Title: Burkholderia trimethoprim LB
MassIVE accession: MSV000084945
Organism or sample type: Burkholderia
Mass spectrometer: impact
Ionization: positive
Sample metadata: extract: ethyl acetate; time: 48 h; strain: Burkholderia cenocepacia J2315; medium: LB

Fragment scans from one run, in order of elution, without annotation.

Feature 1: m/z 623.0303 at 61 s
{540.0063, 100.0}; {623.0328, 79.2}; {477.9899, 63.3}; {393.9704, 54.4}; {475.9941, 40.5};
{558.0167, 38.0}; {455.9873, 36.6}; {331.9529, 32.9}; {413.9765, 30.4}; {415.9721, 25.2}

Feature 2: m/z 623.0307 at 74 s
{623.0316, 100.0}; {540.0060, 83.6}; {393.9696, 38.5}; {477.9899, 38.2}; {475.9940, 28.4};
{558.0158, 26.0}; {331.9547, 24.2}; {455.9875, 23.7}; {351.9587, 20.9}; {413.9759, 18.8}

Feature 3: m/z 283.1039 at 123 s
{283.1044, 100.0}; {84.9592, 11.4}

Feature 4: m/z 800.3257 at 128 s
{280.0964, 100.0}; {540.2111, 26.3}; {540.7123, 16.4}; {410.1534, 10.7}; {283.1050, 8.7};
{281.0986, 7.3}; {541.2134, 5.8}

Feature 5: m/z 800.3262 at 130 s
{280.0963, 100.0}; {540.2113, 24.0}; {540.7133, 14.9}; {410.1542, 9.4}; {283.1043, 8.5};
{541.2152, 6.8}; {281.0983, 5.4}

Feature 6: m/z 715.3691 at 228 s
{313.1060, 100.0}; {295.0956, 97.0}; {505.2324, 63.3}; {331.1174, 50.2}; {523.2428, 23.9};
{506.2356, 15.3}; {314.1104, 14.0}; {296.0987, 12.5}; {332.1201, 7.0}; {524.2470, 6.2}

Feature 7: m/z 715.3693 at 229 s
{313.1067, 100.0}; {295.0955, 93.0}; {505.2318, 62.4}; {331.1175, 54.0}; {523.2428, 21.5};
{506.2360, 17.9}; {314.1089, 13.2}; {296.0996, 12.8}; {332.1205, 6.1}; {524.2458, 5.4}

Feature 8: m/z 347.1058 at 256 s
{347.1069, 100.0}; {139.0838, 9.5}; {317.0598, 3.9}

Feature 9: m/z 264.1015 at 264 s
{264.1012, 100.0}; {199.0614, 16.2}; {70.0660, 14.8}; {138.0563, 12.4}; {91.0553, 11.5}

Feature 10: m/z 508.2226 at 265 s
{267.1103, 100.0}; {264.1020, 32.7}

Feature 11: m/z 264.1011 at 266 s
{264.1014, 100.0}; {169.0572, 11.8}; {120.0814, 9.7}; {91.0547, 9.2}; {199.0624, 7.6}

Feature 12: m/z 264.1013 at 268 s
{264.1018, 100.0}; {199.0639, 15.7}; {169.0562, 12.3}; {120.0806, 11.6}; {142.0408, 11.5};
{160.0520, 10.3}; {138.0565, 9.8}; {154.0736, 9.2}; {70.0651, 9.0}

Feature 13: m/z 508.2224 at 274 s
{267.1098, 100.0}; {264.1014, 38.2}

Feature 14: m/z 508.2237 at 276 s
{267.1098, 100.0}; {264.1017, 31.5}; {386.1625, 4.2}

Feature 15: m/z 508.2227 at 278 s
{267.1099, 100.0}; {264.1017, 36.2}; {268.1124, 4.1}

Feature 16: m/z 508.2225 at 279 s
{267.1098, 100.0}; {264.1014, 36.1}

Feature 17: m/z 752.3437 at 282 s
{264.1014, 100.0}; {386.1614, 16.3}; {508.2214, 15.0}; {508.7233, 10.1}; {386.6630, 6.9};
{265.1041, 6.8}

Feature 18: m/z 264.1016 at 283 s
{182.0491, 100.0}; {264.1016, 64.4}; {134.0462, 26.3}; {248.0971, 12.2}; {165.0224, 8.9};
{160.0509, 7.9}; {262.0966, 7.5}; {91.0545, 7.4}; {169.0573, 6.3}; {120.0465, 6.0}

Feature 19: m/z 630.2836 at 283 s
{264.1013, 100.0}; {386.1619, 28.6}; {386.6623, 15.1}; {265.1030, 5.7}; {347.1087, 5.3}

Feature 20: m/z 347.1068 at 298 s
{347.1065, 100.0}; {139.0841, 13.2}; {300.9876, 3.4}; {196.0947, 2.6}; {256.9730, 2.5};
{122.0579, 2.5}

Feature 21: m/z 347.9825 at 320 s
{347.9817, 100.0}; {300.9864, 15.6}; {256.9724, 14.1}; {236.9628, 5.3}

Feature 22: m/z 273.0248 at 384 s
{255.0145, 100.0}; {223.0120, 70.5}; {189.0549, 57.0}; {255.9925, 51.7}; {211.0121, 34.2};
{222.0341, 28.2}; {221.0266, 25.2}; {273.0255, 24.7}; {254.0312, 20.9}; {206.0282, 19.8}

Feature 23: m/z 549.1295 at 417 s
{549.1293, 100.0}; {531.1188, 32.9}; {501.0708, 28.6}; {469.0982, 12.4}; {473.0766, 12.1};
{441.1033, 11.1}; {532.1226, 9.4}; {502.0746, 7.7}; {470.1028, 6.1}; {437.1292, 6.0}

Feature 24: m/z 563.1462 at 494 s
{563.1437, 100.0}; {181.0855, 87.1}; {363.0397, 77.4}; {300.0288, 16.4}; {232.0965, 13.6};
{364.0413, 12.7}; {531.1170, 10.4}; {182.0892, 7.9}; {365.0385, 7.7}; {315.0367, 3.7}

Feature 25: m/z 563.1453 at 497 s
{563.1449, 100.0}; {181.0858, 96.5}; {363.0400, 80.6}; {300.0288, 16.8}; {232.0965, 15.4};
{364.0428, 11.7}; {182.0893, 9.5}; {531.1183, 9.2}; {365.0363, 9.0}; {348.0151, 4.0}

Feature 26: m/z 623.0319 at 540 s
{623.0320, 100.0}; {540.0058, 73.1}; {393.9713, 38.6}; {475.9940, 37.8}; {477.9905, 36.5};
{331.9548, 29.7}; {558.0126, 28.9}; {455.9896, 28.3}; {413.9749, 27.0}; {351.9584, 25.1}

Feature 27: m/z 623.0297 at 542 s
{623.0305, 100.0}; {540.0062, 80.3}; {477.9907, 41.4}; {455.9875, 34.9}; {393.9709, 33.8};
{475.9961, 32.5}; {558.0200, 26.2}; {331.9557, 26.2}; {413.9772, 21.3}; {415.9712, 18.8}

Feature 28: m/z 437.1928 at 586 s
{437.1924, 100.0}; {261.0063, 20.8}; {199.0242, 4.7}

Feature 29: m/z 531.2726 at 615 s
{119.0851, 100.0}; {133.0644, 12.2}; {120.0887, 10.3}; {531.2753, 7.8}; {263.1272, 6.3}

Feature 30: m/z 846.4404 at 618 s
{437.1925, 100.0}; {119.0851, 41.4}; {415.2113, 21.2}; {135.0801, 16.0}; {432.2358, 10.9};
{120.0877, 5.4}; {416.2139, 4.9}

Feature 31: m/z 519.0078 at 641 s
{261.0064, 100.0}; {199.0242, 24.6}; {227.0192, 20.2}; {471.0052, 12.9}; {262.0094, 12.6};
{211.9960, 12.5}; {409.9775, 11.6}; {263.0038, 10.8}; {245.9842, 10.6}

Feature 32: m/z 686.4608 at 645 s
{119.0852, 100.0}; {415.2105, 41.7}; {226.2524, 33.0}; {135.0799, 32.3}; {272.2588, 19.7};
{416.2151, 12.0}; {281.1385, 9.8}; {120.0884, 9.5}; {227.2564, 7.4}; {107.0854, 5.1}

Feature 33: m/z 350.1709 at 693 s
{136.0516, 100.0}; {124.1117, 44.5}; {350.1725, 39.9}; {138.0485, 21.8}; {123.1165, 8.6};
{256.1531, 8.4}; {137.0556, 6.3}; {115.0385, 4.4}

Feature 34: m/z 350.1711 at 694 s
{136.0518, 100.0}; {124.1114, 53.2}; {350.1724, 36.9}; {138.0486, 23.8}; {123.1164, 8.7};
{256.1537, 6.3}; {137.0548, 5.0}; {81.0699, 4.7}; {115.0386, 4.7}

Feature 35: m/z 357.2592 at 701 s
{357.2604, 100.0}; {296.2946, 60.4}; {297.2966, 13.7}; {95.0846, 5.0}; {136.9297, 2.8}

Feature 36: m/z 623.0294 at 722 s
{623.0305, 100.0}; {540.0063, 89.2}; {477.9905, 45.4}; {475.9950, 44.8}; {393.9707, 44.6};
{331.9538, 31.7}; {558.0187, 30.9}; {455.9879, 29.4}; {415.9734, 27.7}; {413.9775, 26.7}

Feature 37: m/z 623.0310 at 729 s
{623.0328, 100.0}; {540.0059, 79.8}; {393.9711, 38.9}; {558.0170, 31.5}; {475.9934, 29.2};
{455.9896, 29.1}; {477.9892, 25.3}; {413.9749, 23.9}; {331.9517, 19.9}

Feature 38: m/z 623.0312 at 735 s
{623.0308, 100.0}; {540.0063, 87.4}; {477.9869, 56.1}; {393.9713, 35.4}; {413.9772, 32.5};
{558.0145, 30.6}; {455.9894, 27.6}; {475.9939, 27.5}; {331.9538, 27.4}; {289.9433, 20.6}

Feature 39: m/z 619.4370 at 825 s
{619.4380, 100.0}; {540.0047, 25.9}; {477.9885, 17.5}; {475.9926, 11.1}; {455.9877, 10.6};
{413.9766, 8.8}; {393.9703, 7.7}; {351.9590, 7.2}

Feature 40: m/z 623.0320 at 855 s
{623.0308, 100.0}; {540.0068, 80.4}; {477.9903, 56.3}; {393.9700, 44.5}; {413.9763, 34.5};
{331.9519, 34.1}; {475.9955, 33.1}; {455.9879, 26.7}; {558.0135, 26.4}; {289.9447, 23.7}

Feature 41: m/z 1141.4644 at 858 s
{1141.4689, 100.0}

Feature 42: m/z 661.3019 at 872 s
{661.3022, 100.0}; {455.1353, 22.3}; {605.2388, 12.1}; {606.2463, 4.5}; {456.1344, 4.3}

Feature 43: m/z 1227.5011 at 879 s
{1227.5029, 100.0}

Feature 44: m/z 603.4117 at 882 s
{315.1448, 100.0}; {333.1555, 26.5}; {316.1484, 21.1}; {571.3845, 14.4}; {572.3846, 5.7}

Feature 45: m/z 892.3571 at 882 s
{892.3610, 100.0}; {890.3830, 9.7}; {155.0698, 5.1}

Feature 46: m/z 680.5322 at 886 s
{353.2654, 100.0}; {350.2573, 39.2}; {515.3951, 18.2}; {350.7590, 16.8}; {354.2690, 16.7};
{515.8970, 12.2}; {231.1423, 7.0}; {516.3981, 4.3}

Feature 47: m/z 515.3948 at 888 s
{350.2573, 100.0}; {515.3954, 42.8}; {231.1426, 42.7}; {350.7597, 41.2}; {223.0488, 26.9};
{112.0278, 26.4}; {387.2416, 19.8}; {295.1941, 18.0}; {313.2044, 13.6}; {131.0015, 12.6}

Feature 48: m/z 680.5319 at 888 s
{353.2655, 100.0}; {350.2574, 41.4}; {515.3947, 18.8}; {354.2692, 17.0}; {350.7592, 16.8};
{515.8970, 12.4}; {231.1423, 6.7}; {351.2603, 4.9}; {516.3989, 4.3}

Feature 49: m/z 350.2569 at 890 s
{350.2574, 100.0}; {131.0013, 73.7}; {295.1940, 49.6}; {313.2045, 44.4}; {331.2157, 28.6};
{112.0279, 28.3}; {149.0114, 21.8}; {223.0475, 15.8}; {314.2072, 10.7}; {231.1432, 10.6}

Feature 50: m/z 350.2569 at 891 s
{350.2570, 100.0}; {131.0015, 34.8}; {295.1947, 27.9}; {313.2048, 19.8}; {112.0272, 16.8};
{313.2739, 16.4}; {149.0124, 12.3}; {112.9905, 10.9}

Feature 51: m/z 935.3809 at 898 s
{935.3816, 100.0}; {932.8918, 12.6}; {155.0687, 5.5}

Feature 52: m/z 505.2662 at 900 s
{136.0522, 100.0}; {505.2670, 30.6}; {124.1118, 24.1}; {138.0493, 14.8}; {123.1167, 7.1};
{137.0552, 5.6}

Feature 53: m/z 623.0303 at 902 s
{623.0314, 100.0}; {540.0085, 74.0}; {477.9888, 39.0}; {393.9728, 36.0}; {475.9941, 27.0};
{558.0157, 26.2}; {331.9528, 24.1}; {413.9792, 22.5}; {455.9868, 19.8}

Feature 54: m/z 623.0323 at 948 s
{623.0311, 100.0}; {540.0065, 80.7}; {477.9873, 41.2}; {393.9694, 39.8}; {413.9734, 35.4};
{475.9919, 34.7}; {455.9894, 30.4}; {331.9525, 29.4}; {558.0162, 26.5}; {415.9718, 24.7}

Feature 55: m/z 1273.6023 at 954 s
{637.3048, 100.0}; {1273.6017, 45.5}; {638.3083, 33.7}; {581.2423, 14.2}; {639.3109, 6.3}

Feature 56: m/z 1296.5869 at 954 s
{659.2867, 100.0}; {1296.5881, 41.4}; {660.2897, 35.7}; {977.9349, 18.6}; {977.4346, 16.1};
{978.4378, 10.3}; {661.2937, 7.9}; {637.3044, 6.1}; {1293.5859, 5.9}; {1294.0920, 5.7}

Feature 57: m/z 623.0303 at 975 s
{623.0313, 100.0}; {540.0073, 74.0}; {393.9709, 39.7}; {558.0173, 36.0}; {455.9864, 34.4};
{477.9892, 32.8}; {331.9543, 27.2}; {475.9938, 27.2}; {413.9789, 25.5}; {289.9438, 17.5}

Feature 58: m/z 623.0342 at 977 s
{623.0314, 100.0}; {540.0045, 81.8}; {477.9893, 44.4}; {475.9922, 33.9}; {393.9698, 32.0};
{558.0179, 30.7}; {331.9519, 26.0}; {455.9876, 22.3}; {413.9742, 20.4}; {415.9733, 18.7}

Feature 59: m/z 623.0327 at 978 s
{623.0309, 100.0}; {540.0051, 98.0}; {477.9897, 59.7}; {393.9688, 52.7}; {331.9541, 43.5};
{475.9920, 41.2}; {558.0166, 40.3}; {455.9887, 38.3}; {415.9699, 33.3}; {413.9791, 32.3}

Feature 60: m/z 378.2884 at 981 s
{378.2888, 100.0}; {131.0016, 38.6}; {323.2257, 31.6}; {341.2363, 25.0}; {112.0278, 18.4};
{341.3047, 12.6}; {223.0481, 11.3}; {359.2456, 11.1}

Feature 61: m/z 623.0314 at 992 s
{623.0298, 100.0}; {540.0057, 89.1}; {477.9903, 53.8}; {393.9701, 39.5}; {475.9960, 32.9};
{558.0154, 28.6}; {455.9874, 27.3}; {413.9763, 22.8}; {331.9531, 18.2}; {415.9716, 15.3}

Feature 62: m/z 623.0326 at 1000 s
{623.0317, 100.0}; {540.0084, 86.4}; {393.9716, 42.7}; {475.9937, 37.3}; {477.9902, 37.1};
{455.9879, 29.6}; {558.0131, 26.0}; {415.9709, 24.4}; {413.9778, 22.3}; {331.9551, 21.3}

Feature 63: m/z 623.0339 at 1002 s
{623.0300, 100.0}; {540.0053, 74.2}; {477.9884, 32.4}; {393.9694, 30.2}; {558.0160, 23.0};
{455.9865, 22.3}; {413.9760, 18.3}; {415.9746, 17.9}; {475.9930, 17.3}; {331.9541, 15.2}

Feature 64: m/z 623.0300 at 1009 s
{623.0314, 100.0}; {540.0064, 74.0}; {477.9902, 37.2}; {393.9696, 33.0}; {475.9935, 24.7};
{558.0162, 24.4}; {455.9874, 20.9}; {115.0872, 17.9}; {331.9519, 17.4}; {413.9789, 17.4}

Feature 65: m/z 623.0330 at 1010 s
{623.0319, 100.0}; {540.0049, 79.7}; {393.9697, 49.8}; {477.9894, 48.8}; {475.9928, 37.2};
{331.9512, 24.0}; {351.9630, 23.6}; {558.0182, 23.6}; {455.9846, 22.1}; {415.9710, 19.9}

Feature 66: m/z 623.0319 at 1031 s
{540.0063, 100.0}; {623.0294, 84.7}; {477.9889, 47.6}; {393.9719, 46.5}; {115.0865, 40.5};
{413.9780, 39.0}; {475.9931, 35.6}; {331.9525, 34.0}; {558.0170, 28.7}; {415.9727, 28.0}

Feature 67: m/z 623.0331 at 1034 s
{623.0334, 100.0}; {540.0063, 81.7}; {115.0863, 40.9}; {477.9897, 38.9}; {331.9564, 31.2};
{475.9967, 29.8}; {455.9892, 28.9}; {558.0159, 28.4}; {393.9701, 26.2}; {351.9617, 22.0}

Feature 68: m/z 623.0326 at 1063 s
{623.0306, 100.0}; {540.0047, 77.1}; {393.9709, 55.7}; {477.9908, 47.6}; {413.9800, 36.8};
{475.9925, 36.7}; {558.0166, 36.1}; {455.9878, 27.9}; {115.0863, 24.2}

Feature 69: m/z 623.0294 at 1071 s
{623.0314, 100.0}; {540.0059, 66.1}; {477.9887, 41.9}; {393.9705, 31.9}; {475.9941, 28.5};
{455.9868, 28.3}; {413.9778, 28.0}; {331.9574, 23.1}; {351.9610, 20.0}; {115.0871, 19.1}

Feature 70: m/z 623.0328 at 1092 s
{223.0522, 100.0}; {621.3093, 77.8}; {279.1148, 54.5}; {565.2460, 26.9}; {623.0311, 23.1};
{453.1227, 21.6}; {271.2062, 19.4}; {509.1860, 18.9}; {241.0629, 18.5}; {540.0042, 17.3}

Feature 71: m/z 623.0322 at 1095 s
{623.0320, 100.0}; {223.0512, 88.3}; {540.0038, 82.8}; {621.3082, 81.1}; {279.1145, 60.1};
{558.0120, 45.0}; {565.2457, 44.0}; {477.9887, 36.5}; {393.9738, 29.8}; {475.9946, 26.7}

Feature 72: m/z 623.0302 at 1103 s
{623.0312, 100.0}; {540.0076, 96.5}; {393.9711, 47.4}; {477.9880, 37.4}; {455.9870, 30.3};
{413.9794, 25.9}; {475.9948, 25.7}; {331.9549, 24.8}; {558.0157, 21.1}; {289.9427, 18.2}

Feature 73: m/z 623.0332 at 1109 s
{623.0299, 100.0}; {540.0051, 89.9}; {393.9693, 42.6}; {477.9856, 38.1}; {415.9748, 28.2};
{351.9623, 25.2}; {558.0174, 24.4}; {475.9955, 24.2}; {413.9750, 20.3}

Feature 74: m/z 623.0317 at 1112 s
{623.0325, 100.0}; {540.0065, 81.5}; {477.9900, 46.5}; {393.9704, 36.0}; {558.0167, 27.4};
{475.9935, 26.6}; {455.9864, 26.5}; {413.9797, 26.3}; {331.9550, 24.7}; {289.9424, 20.2}

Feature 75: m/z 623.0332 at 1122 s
{623.0321, 100.0}; {540.0059, 71.0}; {477.9945, 29.7}; {393.9724, 28.5}; {558.0151, 28.4};
{475.9945, 24.9}; {351.9604, 21.5}; {413.9761, 20.1}; {455.9881, 19.3}; {331.9533, 17.2}

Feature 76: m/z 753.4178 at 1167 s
{753.4169, 100.0}; {195.0029, 11.9}; {563.5042, 6.7}; {119.0860, 5.4}; {564.5067, 4.2};
{101.0705, 3.6}

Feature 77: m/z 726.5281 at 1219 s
{119.0852, 100.0}; {726.5306, 29.5}; {681.4698, 12.8}; {120.0885, 11.3}; {135.0800, 6.7};
{129.0547, 6.5}

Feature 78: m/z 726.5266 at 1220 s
{119.0852, 100.0}; {726.5256, 29.3}; {681.4733, 12.2}; {135.0803, 7.0}; {129.0539, 6.2};
{120.0886, 6.0}; {111.0449, 5.5}; {682.4766, 4.6}; {120.9665, 4.1}

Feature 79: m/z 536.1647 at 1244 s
{281.0500, 100.0}; {299.0617, 78.2}; {147.0652, 53.9}; {149.0446, 42.4}; {73.0465, 38.6};
{503.1080, 26.8}; {300.0618, 20.5}; {282.0516, 20.0}; {221.0846, 19.0}; {536.1650, 16.8}

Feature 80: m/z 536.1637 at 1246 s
{281.0504, 100.0}; {299.0608, 63.8}; {147.0648, 51.0}; {149.0441, 38.8}; {73.0466, 32.0};
{503.1070, 27.2}; {282.0514, 20.1}; {519.1368, 19.1}; {300.0617, 18.1}; {326.9648, 15.6}

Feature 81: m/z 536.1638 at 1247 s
{281.0503, 100.0}; {299.0611, 70.8}; {147.0650, 52.7}; {149.0446, 43.1}; {73.0466, 35.0};
{503.1060, 27.9}; {282.0513, 22.5}; {519.1377, 17.7}; {326.9655, 17.6}; {300.0622, 16.2}

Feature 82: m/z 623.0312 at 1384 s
{623.0316, 100.0}; {540.0053, 80.9}; {477.9889, 38.1}; {393.9694, 35.2}; {475.9947, 29.3};
{413.9767, 28.3}; {558.0165, 23.9}; {455.9864, 21.8}; {331.9515, 17.0}; {351.9613, 16.8}

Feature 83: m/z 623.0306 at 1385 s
{623.0323, 100.0}; {540.0044, 88.8}; {393.9682, 52.9}; {475.9937, 47.2}; {477.9888, 46.9};
{558.0164, 32.4}; {413.9770, 29.3}; {331.9534, 27.8}; {415.9713, 24.7}; {455.9854, 21.9}

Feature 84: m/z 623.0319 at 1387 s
{623.0317, 100.0}; {540.0061, 72.0}; {393.9693, 29.0}; {477.9871, 27.6}; {475.9930, 27.2};
{455.9873, 25.7}; {558.0172, 22.3}; {331.9529, 21.0}; {415.9736, 19.3}; {413.9756, 18.0}

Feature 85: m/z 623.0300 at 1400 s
{623.0304, 100.0}; {540.0058, 87.8}; {477.9877, 47.6}; {393.9694, 36.2}; {475.9930, 30.6};
{455.9880, 24.3}; {558.0156, 24.1}; {413.9769, 23.3}; {331.9526, 19.7}; {351.9588, 18.1}

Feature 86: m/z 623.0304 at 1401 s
{623.0298, 100.0}; {540.0059, 90.8}; {477.9888, 45.5}; {393.9694, 39.1}; {475.9928, 32.4};
{558.0162, 31.2}; {455.9876, 28.4}; {413.9748, 28.1}; {351.9609, 20.2}; {331.9542, 19.6}

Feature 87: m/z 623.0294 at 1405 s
{623.0309, 100.0}; {540.0059, 77.8}; {477.9894, 45.2}; {393.9708, 38.4}; {558.0164, 34.5};
{455.9861, 31.3}; {475.9926, 23.1}; {331.9533, 22.9}; {289.9404, 18.7}; {415.9727, 17.8}

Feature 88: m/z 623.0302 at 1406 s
{623.0311, 100.0}; {540.0059, 78.7}; {477.9890, 52.5}; {393.9697, 49.0}; {475.9946, 30.8};
{455.9863, 30.1}; {558.0155, 26.3}; {413.9772, 26.2}; {331.9529, 23.2}; {289.9438, 22.9}

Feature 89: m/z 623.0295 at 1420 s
{623.0309, 100.0}; {540.0069, 69.7}; {477.9881, 53.9}; {393.9722, 42.7}; {475.9934, 39.5};
{558.0154, 31.1}; {455.9888, 26.1}; {331.9538, 24.1}; {413.9759, 23.7}; {415.9710, 22.1}

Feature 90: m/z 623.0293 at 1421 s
{623.0308, 100.0}; {540.0048, 89.7}; {393.9693, 43.0}; {477.9902, 42.1}; {455.9873, 35.0};
{558.0148, 34.1}; {413.9769, 31.0}; {475.9949, 30.9}; {415.9736, 28.2}; {331.9530, 24.3}

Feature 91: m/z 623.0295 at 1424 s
{623.0315, 100.0}; {540.0052, 62.1}; {477.9915, 35.9}; {393.9700, 31.8}; {475.9927, 25.1};
{455.9867, 24.8}; {413.9759, 22.2}; {558.0164, 18.6}; {415.9719, 17.6}; {351.9592, 15.6}

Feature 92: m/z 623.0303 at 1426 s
{540.0068, 100.0}; {623.0311, 95.7}; {477.9891, 55.0}; {393.9702, 50.1}; {558.0198, 37.4};
{455.9876, 32.4}; {475.9938, 32.3}; {331.9525, 30.9}; {413.9770, 22.8}; {415.9740, 19.6}

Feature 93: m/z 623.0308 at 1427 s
{623.0336, 100.0}; {540.0068, 82.7}; {477.9885, 37.4}; {475.9944, 35.7}; {558.0181, 32.9};
{331.9521, 31.3}; {393.9692, 30.5}; {413.9768, 26.0}; {415.9730, 23.0}; {455.9877, 22.6}

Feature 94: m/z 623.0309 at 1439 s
{623.0319, 100.0}; {540.0065, 78.6}; {477.9891, 40.8}; {393.9695, 40.1}; {475.9940, 35.8};
{558.0175, 28.2}; {331.9525, 27.8}; {455.9867, 24.8}; {413.9782, 20.7}; {351.9595, 20.4}

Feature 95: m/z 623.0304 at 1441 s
{540.0081, 100.0}; {623.0316, 99.1}; {477.9897, 57.4}; {393.9706, 46.4}; {475.9931, 42.7};
{558.0167, 35.3}; {455.9882, 31.9}; {415.9719, 29.9}; {331.9538, 25.6}; {413.9739, 24.3}

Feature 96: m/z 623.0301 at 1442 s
{623.0315, 100.0}; {540.0073, 80.3}; {477.9904, 52.1}; {393.9703, 45.4}; {455.9872, 31.2};
{558.0161, 30.6}; {415.9704, 24.3}; {331.9544, 24.3}; {351.9604, 24.0}; {475.9942, 23.5}

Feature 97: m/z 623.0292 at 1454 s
{623.0311, 100.0}; {540.0071, 68.6}; {477.9889, 43.3}; {393.9699, 31.4}; {413.9780, 28.6};
{475.9919, 28.3}; {558.0166, 28.2}; {455.9895, 27.3}; {331.9532, 21.9}; {351.9595, 16.5}

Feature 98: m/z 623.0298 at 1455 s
{540.0069, 100.0}; {623.0327, 78.2}; {393.9711, 43.5}; {477.9919, 38.2}; {455.9908, 31.8};
{558.0161, 29.6}; {331.9536, 28.2}; {413.9789, 26.0}; {475.9977, 25.2}; {289.9421, 24.4}

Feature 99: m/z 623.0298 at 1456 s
{540.0073, 100.0}; {623.0339, 84.7}; {477.9926, 54.5}; {393.9710, 47.4}; {475.9965, 31.9};
{413.9760, 31.7}; {558.0182, 27.5}; {331.9537, 22.6}

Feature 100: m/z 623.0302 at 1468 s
{540.0066, 100.0}; {623.0310, 96.9}; {475.9908, 56.8}; {477.9928, 48.5}; {413.9758, 35.0};
{558.0166, 28.3}; {331.9532, 26.6}; {415.9737, 26.6}

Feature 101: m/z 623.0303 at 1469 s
{623.0316, 100.0}; {540.0051, 87.1}; {475.9933, 48.9}; {477.9901, 48.8}; {393.9708, 40.0};
{331.9517, 29.4}; {558.0146, 27.2}; {455.9875, 23.1}; {415.9723, 18.8}; {269.9380, 18.5}

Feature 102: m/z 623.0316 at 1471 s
{623.0328, 100.0}; {540.0062, 90.7}; {393.9697, 35.9}; {558.0148, 35.2}; {477.9905, 34.0};
{331.9531, 33.7}; {475.9919, 31.3}; {413.9754, 22.2}

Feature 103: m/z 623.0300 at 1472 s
{623.0307, 100.0}; {540.0068, 95.3}; {393.9705, 54.1}; {455.9893, 51.7}; {477.9890, 46.1};
{558.0168, 41.5}; {331.9544, 32.2}; {475.9986, 31.0}; {413.9792, 26.5}; {291.9396, 18.2}

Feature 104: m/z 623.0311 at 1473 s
{623.0312, 100.0}; {540.0060, 82.1}; {477.9886, 46.5}; {393.9688, 35.8}; {455.9918, 33.4};
{331.9524, 27.8}

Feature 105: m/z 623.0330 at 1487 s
{623.0308, 100.0}; {540.0052, 83.8}; {477.9887, 43.4}; {393.9701, 40.9}; {413.9789, 39.3};
{475.9962, 30.7}; {415.9717, 27.0}; {558.0157, 26.8}; {455.9857, 23.9}

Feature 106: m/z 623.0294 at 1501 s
{623.0319, 100.0}; {540.0065, 79.4}; {477.9886, 63.8}; {475.9918, 38.2}; {455.9867, 33.1};
{558.0132, 29.3}; {393.9712, 28.7}; {331.9526, 26.2}

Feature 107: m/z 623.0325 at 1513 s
{623.0299, 100.0}; {540.0054, 82.3}; {477.9896, 43.1}; {393.9702, 35.9}; {475.9944, 32.6};
{455.9863, 27.4}; {331.9541, 24.6}; {558.0157, 23.9}; {413.9775, 23.0}

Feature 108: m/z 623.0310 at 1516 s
{623.0330, 100.0}; {540.0059, 64.8}; {477.9896, 37.4}; {393.9705, 32.5}; {475.9946, 27.8};
{331.9546, 26.3}; {558.0177, 25.7}; {415.9706, 25.0}; {413.9766, 24.8}; {455.9882, 24.1}

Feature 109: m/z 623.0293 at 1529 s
{623.0315, 100.0}; {540.0050, 70.0}; {477.9868, 32.1}; {558.0159, 26.9}; {393.9699, 26.7};
{415.9753, 26.3}; {331.9547, 22.9}; {475.9913, 21.9}; {413.9753, 21.1}; {455.9876, 20.7}

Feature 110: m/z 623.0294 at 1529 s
{623.0311, 100.0}; {540.0082, 93.9}; {477.9897, 57.7}; {393.9701, 56.5}; {475.9913, 40.1};
{455.9875, 37.3}; {558.0185, 34.2}; {331.9522, 32.5}; {413.9759, 27.1}; {415.9710, 24.7}

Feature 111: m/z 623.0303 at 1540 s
{623.0309, 100.0}; {540.0049, 98.0}; {477.9912, 45.6}; {393.9716, 41.6}; {558.0181, 36.8};
{455.9858, 27.1}; {475.9918, 26.4}

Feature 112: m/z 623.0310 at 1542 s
{623.0323, 100.0}; {540.0059, 73.7}; {477.9886, 40.2}; {393.9693, 26.1}; {475.9957, 24.2};
{558.0147, 22.1}; {455.9868, 19.6}; {415.9708, 16.6}

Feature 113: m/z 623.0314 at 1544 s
{623.0336, 100.0}; {540.0070, 95.8}; {393.9719, 57.3}; {477.9899, 51.8}; {475.9928, 39.7};
{413.9757, 36.7}; {455.9873, 34.1}; {331.9544, 33.7}; {558.0175, 33.5}; {351.9610, 32.0}

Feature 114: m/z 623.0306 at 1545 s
{623.0336, 100.0}; {540.0053, 82.2}; {393.9699, 34.0}; {558.0170, 23.2}; {455.9869, 21.0};
{477.9900, 20.9}; {475.9927, 20.6}; {415.9729, 20.5}; {351.9583, 17.4}; {413.9750, 16.3}

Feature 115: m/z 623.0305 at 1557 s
{623.0309, 100.0}; {540.0076, 63.3}; {477.9915, 31.1}; {393.9712, 27.6}; {455.9879, 26.6};
{558.0174, 25.7}; {475.9951, 19.1}; {331.9547, 17.2}

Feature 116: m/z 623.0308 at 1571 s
{623.0318, 100.0}; {540.0074, 85.1}; {393.9705, 50.5}; {477.9902, 39.0}; {558.0172, 34.9};
{413.9776, 33.6}; {475.9909, 28.6}; {331.9531, 27.9}; {415.9732, 27.4}; {455.9866, 23.8}

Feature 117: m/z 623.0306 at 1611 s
{623.0333, 100.0}; {540.0076, 93.9}; {477.9903, 59.4}; {475.9930, 47.3}; {393.9715, 39.6};
{558.0177, 35.2}; {455.9896, 32.5}; {331.9538, 29.3}; {415.9720, 19.2}

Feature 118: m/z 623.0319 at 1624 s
{623.0319, 100.0}; {540.0081, 70.3}; {477.9890, 37.9}; {393.9737, 34.3}; {455.9872, 33.7};
{558.0166, 33.6}; {413.9766, 29.4}
